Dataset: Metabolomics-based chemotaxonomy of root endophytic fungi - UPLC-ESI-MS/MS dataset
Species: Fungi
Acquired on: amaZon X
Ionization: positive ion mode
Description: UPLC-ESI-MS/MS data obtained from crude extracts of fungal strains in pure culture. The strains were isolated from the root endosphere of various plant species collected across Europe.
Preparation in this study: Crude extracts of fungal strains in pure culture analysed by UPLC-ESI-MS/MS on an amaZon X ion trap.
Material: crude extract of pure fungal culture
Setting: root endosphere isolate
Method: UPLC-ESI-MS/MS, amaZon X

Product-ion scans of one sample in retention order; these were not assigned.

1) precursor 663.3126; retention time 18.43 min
>50%: 543.3445. 15-50%: 607.3302 551.2429 544.3524. 4-15%: 608.2744 552.2935 549.2313 495.2908 551.3823 496.2334 649.1434 336.1100 545.3831.

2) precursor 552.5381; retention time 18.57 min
>50%: 361.8906. 15-50%: 534.1230 492.0250 523.4978. 4-15%: 490.5011 455.1935 491.1358 493.0302 359.8601 473.2698 535.2615 494.7168 492.6979 492.4077.

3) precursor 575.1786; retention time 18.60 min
>50%: 455.3425. 15-50%: 527.7197 456.3007 513.6952 495.2879 535.0052 516.2603. 4-15%: 555.1885 514.7225 528.5991 529.5477 531.8894 496.3226 555.7096.

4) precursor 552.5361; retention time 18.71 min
>50%: 361.8547. 15-50%: 492.2557 523.8689 362.8202. 4-15%: 523.4956 491.3364 493.9766 492.8332 455.1958 490.8875 493.5226 494.6858 489.9857 491.8662.

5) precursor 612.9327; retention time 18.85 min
>50%: 552.7144. 15-50%: 566.7762 553.6856. 4-15%: 567.6660 572.2330 572.6553 574.3118 575.0389 551.7626 573.4694 573.2167 575.4744.

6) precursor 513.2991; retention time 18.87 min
>50%: 511.1646 492.1156 495.4032 491.4404 504.7104 486.5020 505.2222 490.8448 504.1808 494.6686 491.1870 493.0359 472.9158 487.6900.

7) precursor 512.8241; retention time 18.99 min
>50%: 492.0200 511.1784 507.3737 503.5401 488.8973 495.2107 506.8532 485.5607 505.9407 486.8397. 15-50%: 506.5388 486.0769 494.0327 506.2253.

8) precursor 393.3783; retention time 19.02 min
>50%: 268.1305 269.0825. 15-50%: 335.1816 267.2001 251.0467 375.2284 370.7535 376.3513 366.0029 334.1226. 4-15%: 376.1667 377.2220 323.2063 255.1950.

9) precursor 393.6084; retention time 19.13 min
>50%: 268.1401 269.0624. 15-50%: 377.1860 335.2364 375.2353 278.9881 377.3567 362.2407 215.1204. 4-15%: 267.1859 337.3344 380.1156 283.0844 241.1336.

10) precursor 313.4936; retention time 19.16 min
>50%: 157.1435 257.1039 294.1157 271.0241 278.0547 225.1158 228.2097 123.0684 293.1159. 15-50%: 297.2726 125.0534 153.1154 117.0529 211.0838.

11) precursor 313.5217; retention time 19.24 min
>50%: 284.2744 289.7409 137.0530 295.0886 257.2602 109.1435 255.0845 295.2765 239.0456 239.2124 254.2373 267.1640. 15-50%: 229.0218 249.0843.

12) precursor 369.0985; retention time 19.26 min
>50%: 291.1326 267.3034 351.1208 347.7829 227.0531 235.1468 113.0146 225.2090 147.0160 145.1156 205.0215 346.7718. 15-50%: 259.0850 293.1816.

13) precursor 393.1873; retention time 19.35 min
>50%: 268.1160 269.1352. 15-50%: 195.1741 279.0435 267.0508 211.0873 277.0477 335.0057 172.9655 336.0218 320.8034 148.9794 284.2416 157.1155.

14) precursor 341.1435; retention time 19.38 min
>50%: 297.1154 134.0112 163.1778 255.0220 216.1781. 15-50%: 305.0236 265.1155 227.1465 165.1400 306.2111 121.0531 259.1774 245.0525 300.9908.
